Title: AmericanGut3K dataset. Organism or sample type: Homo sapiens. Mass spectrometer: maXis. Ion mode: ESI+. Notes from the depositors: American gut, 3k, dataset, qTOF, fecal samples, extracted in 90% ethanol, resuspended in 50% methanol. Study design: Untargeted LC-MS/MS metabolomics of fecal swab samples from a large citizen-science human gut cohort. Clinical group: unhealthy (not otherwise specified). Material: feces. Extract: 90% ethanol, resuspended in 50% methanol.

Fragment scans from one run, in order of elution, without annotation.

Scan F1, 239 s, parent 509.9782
(80.053, 19);(87.046, 32);(89.060, 92);(133.088, 81);(138.033, 20);(144.077, 67);(155.099, 20);(166.089, 48);(177.112, 100);(188.105, 65);(199.129, 26);(210.121, 31);(221.140, 81);(222.142, 18);(247.147, 14);(251.084, 20);(254.146, 15);(265.159, 35);(298.169, 22);(309.182, 19);(385.035, 15);(435.185, 15);(481.254, 18);(506.288, 24)

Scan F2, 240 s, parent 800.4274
(89.057, 13);(133.085, 36);(149.024, 9);(177.109, 12);(191.094, 6);(193.050, 100);(195.049, 6);(195.108, 8);(219.092, 8);(237.073, 41);(239.971, 6);(279.095, 8);(281.093, 8);(287.003, 6);(289.154, 6);(321.129, 6);(370.159, 9);(371.227, 7);(417.277, 6);(431.250, 6);(446.165, 6);(483.141, 9);(511.170, 6);(528.278, 6);(620.253, 7);(635.044, 6);(639.595, 9);(640.271, 6);(702.365, 6);(763.110, 9);(771.420, 8);(773.427, 6);(783.389, 9);(784.422, 14);(798.003, 7);(800.435, 94)

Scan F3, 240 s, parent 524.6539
(80.058, 17);(87.044, 7);(89.058, 100);(98.063, 6);(102.067, 20);(107.070, 8);(113.065, 8);(117.090, 6);(124.081, 19);(133.087, 69);(144.077, 15);(146.094, 12);(155.098, 12);(156.110, 9);(166.088, 16);(175.090, 8);(177.113, 62);(188.102, 21);(199.129, 10);(210.119, 19);(219.125, 10);(221.137, 28);(232.129, 23);(235.795, 9);(243.151, 36);(244.125, 8);(250.815, 10);(265.171, 12);(276.158, 10);(279.838, 6);(318.192, 6);(320.180, 7);(437.240, 6);(491.274, 7);(520.637, 13)

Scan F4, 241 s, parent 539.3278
(87.048, 9);(89.059, 52);(102.067, 8);(124.080, 14);(133.086, 100);(139.055, 7);(144.079, 17);(146.095, 7);(155.096, 11);(166.091, 24);(168.106, 10);(177.081, 9);(177.112, 51);(188.104, 18);(199.128, 17);(201.116, 8);(210.116, 19);(221.136, 16);(232.130, 25);(233.071, 9);(235.792, 8);(243.151, 11);(254.144, 16);(265.162, 8);(276.158, 12);(277.096, 6);(278.149, 6);(409.258, 7);(463.248, 6);(533.299, 10);(535.973, 14)

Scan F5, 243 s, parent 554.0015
(80.055, 15);(87.045, 9);(89.059, 100);(102.068, 16);(117.072, 7);(117.094, 8);(124.082, 9);(131.072, 9);(133.085, 88);(134.090, 9);(144.079, 6);(146.094, 19);(155.099, 20);(159.100, 8);(164.104, 11);(166.087, 21);(175.094, 10);(177.112, 82);(178.116, 11);(188.103, 29);(199.126, 25);(210.117, 6);(221.139, 21);(239.145, 6);(243.152, 14);(253.787, 7);(254.143, 7);(265.164, 25);(270.839, 8);(276.158, 9);(287.171, 6);(298.161, 7);(307.845, 8);(375.221, 10);(548.666, 7);(549.992, 12)

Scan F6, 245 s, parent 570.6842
(80.054, 6);(87.043, 19);(89.059, 100);(102.065, 6);(111.073, 6);(124.082, 28);(131.071, 11);(133.085, 93);(134.087, 9);(144.077, 22);(146.094, 13);(147.023, 8);(155.099, 12);(161.121, 9);(166.093, 18);(168.106, 8);(175.096, 9);(177.112, 88);(188.104, 14);(190.115, 6);(199.123, 24);(201.107, 6);(207.129, 7);(210.123, 20);(212.132, 6);(214.127, 6);(221.135, 35);(232.135, 13);(243.152, 9);(254.149, 6);(265.171, 8);(276.155, 7);(294.825, 6);(432.179, 6);(564.662, 7);(568.677, 7)

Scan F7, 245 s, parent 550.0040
(80.054, 10);(87.045, 7);(89.059, 76);(102.068, 35);(107.070, 7);(111.070, 6);(113.060, 8);(124.081, 21);(133.084, 100);(137.069, 9);(142.093, 6);(155.099, 62);(157.083, 7);(167.094, 6);(168.104, 7);(175.098, 13);(177.113, 42);(188.107, 7);(190.115, 7);(199.125, 25);(203.072, 6);(219.121, 8);(221.138, 51);(227.963, 7);(232.130, 10);(243.156, 9);(257.121, 6);(276.156, 6);(277.097, 6);(309.200, 7);(353.219, 11);(375.142, 6);(375.244, 9);(481.250, 6);(537.839, 9);(547.325, 8)

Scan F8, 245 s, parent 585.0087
(87.042, 20);(89.060, 100);(124.081, 13);(133.084, 98);(134.089, 20);(144.079, 15);(166.093, 41);(175.094, 15);(177.111, 70);(178.116, 18);(182.061, 17);(188.101, 27);(210.116, 46);(215.129, 21);(219.127, 11);(221.141, 37);(222.125, 16);(232.131, 15);(233.069, 12);(243.154, 20);(265.168, 21);(279.826, 13);(285.854, 14);(298.169, 14);(323.852, 17);(331.176, 18);(371.237, 11);(393.197, 11);(577.662, 12);(579.333, 27);(579.659, 26);(579.990, 14);(585.009, 26)

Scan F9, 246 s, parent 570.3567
(80.055, 12);(89.061, 30);(102.067, 20);(103.035, 9);(117.089, 11);(131.073, 8);(133.087, 100);(146.097, 9);(155.099, 5);(166.093, 5);(168.107, 9);(177.112, 34);(188.101, 9);(199.095, 7);(199.122, 12);(221.138, 25);(228.131, 8);(239.154, 6);(243.152, 13);(249.145, 6);(254.143, 7);(255.143, 6);(287.169, 8);(298.127, 5);(306.166, 5);(309.177, 8);(337.220, 7);(349.177, 6);(368.751, 7);(415.180, 5);(415.258, 6);(549.276, 6);(556.026, 5);(562.651, 5);(562.727, 6);(568.315, 6)

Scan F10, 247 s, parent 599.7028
(80.052, 6);(89.060, 93);(102.068, 13);(103.037, 10);(124.081, 23);(131.068, 8);(133.085, 100);(134.090, 9);(135.090, 9);(144.077, 21);(155.097, 12);(168.115, 7);(173.077, 7);(177.114, 49);(178.111, 7);(188.105, 20);(199.094, 8);(199.123, 12);(206.783, 6);(210.118, 7);(217.037, 7);(221.138, 37);(222.149, 6);(243.151, 11);(254.104, 7);(265.171, 13);(295.690, 10);(298.181, 8);(309.186, 12);(320.194, 7);(363.160, 7);(393.211, 15);(437.237, 8);(457.297, 6);(477.318, 7);(508.657, 6)

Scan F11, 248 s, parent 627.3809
(80.053, 8);(87.043, 16);(89.059, 71);(102.068, 6);(124.078, 12);(131.071, 9);(133.085, 84);(144.078, 18);(155.097, 6);(168.109, 21);(177.112, 41);(186.956, 6);(188.105, 14);(199.127, 8);(221.138, 7);(222.120, 6);(227.926, 9);(232.126, 16);(254.147, 11);(276.159, 11);(309.190, 9);(353.210, 8);(523.271, 7);(540.998, 7);(542.011, 11);(545.958, 7);(567.685, 8);(588.865, 6);(621.812, 8);(622.037, 12);(622.718, 6);(623.020, 9);(624.033, 100);(625.034, 15);(625.364, 7);(625.417, 6)

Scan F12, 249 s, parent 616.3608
(87.042, 29);(89.059, 100);(103.040, 18);(125.992, 17);(133.086, 100);(144.078, 19);(146.095, 22);(168.107, 29);(177.113, 67);(199.123, 20);(210.115, 18);(221.137, 36);(229.925, 26);(241.944, 17);(245.940, 40);(246.919, 36);(247.931, 58);(265.163, 17);(267.943, 28);(269.935, 30);(271.932, 21);(274.930, 19);(287.951, 23);(289.938, 21);(290.931, 36);(299.143, 25);(311.953, 29);(331.950, 23);(391.975, 21);(393.974, 43);(413.979, 17);(455.991, 17);(477.982, 18);(540.018, 41);(558.012, 31);(614.364, 27)

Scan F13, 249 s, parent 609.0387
(80.055, 11);(89.060, 100);(102.068, 29);(122.059, 10);(131.070, 11);(133.085, 80);(146.097, 10);(152.059, 10);(155.099, 33);(158.986, 9);(159.008, 10);(168.068, 12);(175.097, 12);(177.111, 27);(188.096, 14);(199.126, 16);(212.135, 11);(219.113, 14);(221.137, 36);(222.141, 11);(281.222, 9);(289.175, 11);(332.144, 10);(352.802, 12);(423.959, 12);(428.032, 9);(445.214, 14);(460.239, 11);(462.173, 10);(513.389, 22);(530.328, 9);(545.643, 10);(571.961, 12);(575.652, 11);(603.659, 10);(607.251, 17)

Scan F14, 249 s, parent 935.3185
(181.094, 9);(249.173, 7);(252.119, 7);(257.227, 7);(297.129, 17);(298.148, 9);(299.142, 7);(339.130, 16);(383.163, 7);(465.238, 8);(473.154, 18);(474.147, 14);(523.225, 10);(550.258, 7);(566.243, 7);(583.250, 13);(583.663, 6);(599.232, 8);(622.028, 23);(625.274, 10);(654.269, 8);(693.912, 8);(699.247, 14);(713.328, 8);(759.285, 67);(760.303, 25);(773.420, 7);(783.293, 10);(801.303, 7);(803.453, 7);(860.348, 8);(877.481, 7);(917.319, 13);(918.312, 15);(933.562, 7);(935.321, 100)

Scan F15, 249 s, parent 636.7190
(87.043, 33);(89.058, 78);(90.057, 9);(102.068, 39);(117.088, 10);(124.082, 25);(133.087, 100);(134.094, 14);(144.075, 9);(146.094, 16);(150.066, 9);(155.101, 18);(177.112, 92);(179.128, 9);(188.106, 19);(199.127, 14);(210.127, 11);(221.140, 51);(221.230, 9);(222.141, 10);(235.816, 11);(253.046, 9);(254.153, 11);(279.833, 10);(295.693, 9);(320.184, 13);(321.188, 9);(339.227, 9);(435.183, 10);(498.223, 10);(613.033, 10);(613.343, 13);(616.247, 14);(630.651, 9);(633.268, 12);(635.207, 10)

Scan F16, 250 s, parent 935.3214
(155.088, 6);(207.012, 8);(238.109, 9);(241.037, 8);(253.127, 11);(267.109, 8);(278.083, 9);(297.125, 21);(298.129, 25);(339.138, 8);(350.206, 12);(362.119, 6);(393.159, 8);(409.157, 8);(449.218, 9);(473.157, 24);(474.152, 20);(481.283, 8);(523.227, 12);(557.626, 8);(583.253, 24);(584.239, 7);(593.042, 9);(678.980, 9);(741.259, 11);(742.275, 10);(759.293, 32);(760.302, 34);(761.283, 8);(788.801, 9);(891.739, 8);(917.309, 18);(923.941, 7);(932.412, 8);(933.102, 9);(935.326, 100)

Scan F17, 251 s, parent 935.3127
(153.095, 6);(203.145, 4);(296.990, 4);(297.124, 30);(298.124, 4);(299.130, 4);(308.178, 4);(312.039, 5);(339.132, 4);(345.149, 5);(369.144, 6);(373.168, 4);(383.052, 5);(447.261, 5);(455.167, 4);(473.162, 17);(474.152, 10);(485.165, 4);(505.220, 4);(508.145, 4);(515.181, 4);(520.244, 4);(523.244, 8);(553.306, 4);(565.242, 4);(583.263, 7);(584.259, 6);(625.258, 4);(669.069, 4);(759.284, 20);(760.287, 9);(783.339, 4);(802.298, 5);(917.314, 7);(918.312, 13);(935.321, 100)

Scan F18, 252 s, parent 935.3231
(225.105, 7);(269.129, 6);(271.114, 6);(279.112, 9);(281.146, 6);(297.126, 49);(298.127, 16);(299.133, 10);(311.158, 7);(339.132, 19);(397.140, 7);(451.209, 7);(455.241, 7);(465.214, 7);(473.152, 21);(474.156, 8);(505.230, 8);(508.246, 7);(566.249, 10);(583.253, 50);(584.257, 16);(625.263, 9);(649.274, 6);(681.265, 9);(741.274, 8);(742.193, 6);(742.288, 13);(743.270, 8);(759.287, 52);(760.292, 16);(761.291, 12);(762.304, 6);(917.314, 9);(918.307, 7);(932.528, 7);(935.322, 100)

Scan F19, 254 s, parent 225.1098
(83.085, 5);(87.042, 4);(116.001, 8);(124.091, 4);(125.061, 5);(174.995, 6);(182.995, 6);(191.092, 7);(201.000, 4);(203.020, 4);(204.093, 7);(207.050, 6);(221.024, 4);(221.097, 8);(225.111, 100)

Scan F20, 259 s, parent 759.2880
(146.092, 10);(205.093, 9);(209.112, 10);(222.140, 9);(227.116, 11);(238.115, 15);(257.086, 10);(264.093, 10);(269.148, 9);(271.142, 9);(297.123, 46);(298.130, 10);(316.140, 9);(350.181, 11);(355.100, 17);(374.142, 10);(457.116, 9);(463.209, 18);(474.246, 11);(484.257, 11);(491.142, 10);(499.165, 9);(511.224, 9);(583.260, 31);(584.275, 11);(621.651, 11);(627.266, 10);(644.841, 10);(678.922, 13);(682.256, 12);(689.229, 10);(741.275, 45);(753.442, 9);(755.922, 10);(757.249, 10);(759.292, 100)

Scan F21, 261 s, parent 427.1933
(91.056, 10);(98.917, 4);(121.102, 16);(122.104, 7);(144.049, 7);(147.118, 6);(151.073, 5);(158.985, 7);(165.125, 16);(167.938, 6);(173.120, 6);(179.135, 6);(180.967, 4);(184.127, 5);(209.036, 4);(232.174, 5);(259.146, 6);(273.140, 5);(283.146, 5);(284.074, 6);(307.152, 13);(356.025, 6);(361.933, 5);(366.199, 7);(367.180, 7);(367.213, 7);(372.226, 8);(382.078, 9);(384.198, 5);(392.110, 4);(398.251, 4);(404.178, 4);(417.171, 5);(425.088, 7);(425.219, 15);(427.193, 100)

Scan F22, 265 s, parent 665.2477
(80.053, 14);(89.059, 13);(133.085, 16);(134.090, 11);(177.109, 25);(187.086, 19);(188.074, 30);(189.072, 13);(203.088, 15);(204.086, 21);(233.093, 48);(244.098, 12);(265.161, 11);(272.130, 12);(287.134, 11);(299.140, 12);(315.095, 40);(315.134, 97);(316.133, 18);(333.110, 81);(334.111, 27);(397.149, 12);(443.143, 62);(444.154, 13);(461.155, 29);(471.938, 12);(511.205, 15);(529.210, 100);(530.222, 21);(531.207, 12);(615.044, 13);(629.222, 25);(630.230, 11);(647.233, 17);(651.334, 11);(663.343, 22)

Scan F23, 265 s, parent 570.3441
(87.044, 15);(89.058, 100);(102.068, 35);(124.080, 32);(133.085, 85);(145.100, 10);(148.076, 12);(151.095, 11);(155.097, 36);(157.057, 9);(161.134, 9);(166.094, 23);(168.106, 15);(175.093, 13);(177.112, 48);(188.104, 19);(199.124, 18);(201.097, 11);(209.088, 14);(210.121, 18);(221.138, 13);(232.098, 9);(243.153, 19);(251.089, 11);(276.172, 10);(279.828, 10);(283.181, 19);(318.706, 11);(342.200, 10);(375.102, 9);(411.238, 11);(423.201, 9);(476.560, 10);(523.272, 10);(552.337, 21);(567.389, 11)

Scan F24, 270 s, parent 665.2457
(80.053, 8);(89.058, 16);(124.082, 14);(133.086, 12);(144.079, 11);(146.091, 9);(155.099, 10);(172.074, 13);(177.111, 26);(188.075, 17);(199.128, 12);(205.098, 11);(232.085, 12);(233.091, 13);(243.115, 8);(269.097, 14);(315.103, 24);(315.141, 34);(316.132, 10);(333.107, 37);(425.131, 12);(443.148, 32);(458.805, 8);(461.160, 10);(467.215, 9);(468.208, 8);(511.203, 33);(512.197, 10);(528.189, 10);(529.212, 100);(530.197, 17);(629.226, 13);(647.228, 14);(648.226, 12);(660.399, 9);(665.245, 12)

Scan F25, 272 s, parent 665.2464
(89.060, 23);(124.081, 22);(133.085, 40);(155.100, 23);(165.103, 13);(177.110, 32);(188.071, 29);(199.091, 11);(205.098, 21);(217.102, 13);(221.136, 24);(229.103, 14);(233.065, 14);(233.089, 18);(241.091, 14);(257.116, 18);(265.051, 12);(269.090, 15);(287.133, 11);(315.105, 25);(315.134, 72);(316.134, 22);(320.206, 13);(333.110, 100);(334.114, 23);(337.108, 12);(443.145, 39);(461.158, 24);(463.172, 14);(483.211, 13);(511.190, 34);(529.203, 59);(630.230, 12);(647.244, 14);(662.278, 13);(665.245, 18)

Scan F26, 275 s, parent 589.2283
(80.055, 15);(87.041, 17);(89.061, 14);(90.055, 10);(113.061, 12);(133.089, 30);(155.102, 12);(177.112, 15);(188.151, 11);(190.140, 12);(197.132, 11);(205.127, 10);(210.110, 12);(221.139, 15);(225.089, 10);(228.090, 15);(229.100, 23);(243.114, 34);(278.181, 18);(284.111, 16);(285.135, 16);(287.100, 48);(288.112, 21);(301.123, 24);(302.113, 14);(347.683, 11);(405.219, 11);(410.177, 11);(424.717, 11);(436.146, 14);(553.403, 12);(569.331, 17);(571.214, 23);(587.245, 13);(587.364, 14);(589.227, 100)

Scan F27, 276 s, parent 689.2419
(80.054, 4);(89.059, 5);(133.085, 7);(144.078, 5);(148.080, 5);(174.094, 4);(178.119, 4);(188.106, 5);(215.033, 6);(221.133, 5);(231.112, 5);(254.166, 4);(264.101, 4);(299.136, 5);(300.063, 5);(324.107, 4);(332.183, 4);(336.133, 5);(371.213, 7);(384.241, 6);(385.089, 8);(415.226, 6);(474.114, 5);(484.148, 8);(549.603, 5);(591.666, 6);(609.191, 6);(610.239, 6);(629.397, 4);(631.726, 4);(669.255, 5);(672.369, 5);(675.442, 4);(679.404, 5);(682.437, 4);(689.244, 100)

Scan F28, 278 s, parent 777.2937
(89.056, 4);(117.070, 3);(183.043, 4);(193.044, 7);(194.056, 3);(195.118, 4);(215.036, 8);(237.066, 3);(245.958, 3);(265.101, 4);(311.099, 3);(315.130, 3);(325.081, 4);(342.068, 4);(347.944, 4);(351.196, 3);(385.141, 3);(386.093, 6);(422.957, 3);(438.117, 3);(449.934, 3);(474.148, 4);(533.566, 3);(534.207, 3);(542.300, 4);(591.249, 3);(605.295, 4);(611.254, 3);(613.439, 5);(659.998, 3);(665.338, 3);(698.571, 3);(742.659, 3);(756.305, 4);(775.571, 3);(777.295, 100)

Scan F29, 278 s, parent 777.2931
(132.039, 2);(171.043, 2);(177.107, 3);(191.961, 2);(193.052, 3);(200.127, 2);(215.031, 6);(232.079, 2);(237.082, 4);(264.992, 2);(278.097, 2);(282.163, 2);(311.149, 2);(317.205, 2);(352.138, 2);(385.092, 2);(386.094, 4);(387.099, 2);(404.122, 2);(421.294, 2);(430.124, 2);(449.161, 2);(450.035, 2);(476.718, 2);(479.177, 2);(579.230, 2);(579.299, 3);(615.374, 2);(761.437, 2);(770.920, 2);(773.346, 6);(774.343, 3);(774.807, 2);(775.280, 2);(775.372, 2);(777.294, 100)

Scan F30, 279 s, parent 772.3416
(124.082, 7);(133.086, 32);(174.000, 9);(177.112, 17);(182.085, 6);(185.134, 7);(193.051, 23);(196.111, 10);(199.131, 7);(214.091, 7);(254.157, 7);(281.106, 21);(287.138, 7);(300.196, 6);(324.200, 8);(338.413, 8);(341.059, 7);(344.048, 7);(349.191, 8);(352.191, 8);(359.080, 16);(385.095, 100);(386.090, 23);(411.155, 11);(416.930, 6);(429.118, 21);(430.116, 10);(473.145, 14);(561.199, 8);(585.274, 9);(605.661, 7);(730.789, 7);(755.240, 8);(755.318, 28);(756.317, 7);(772.341, 46)
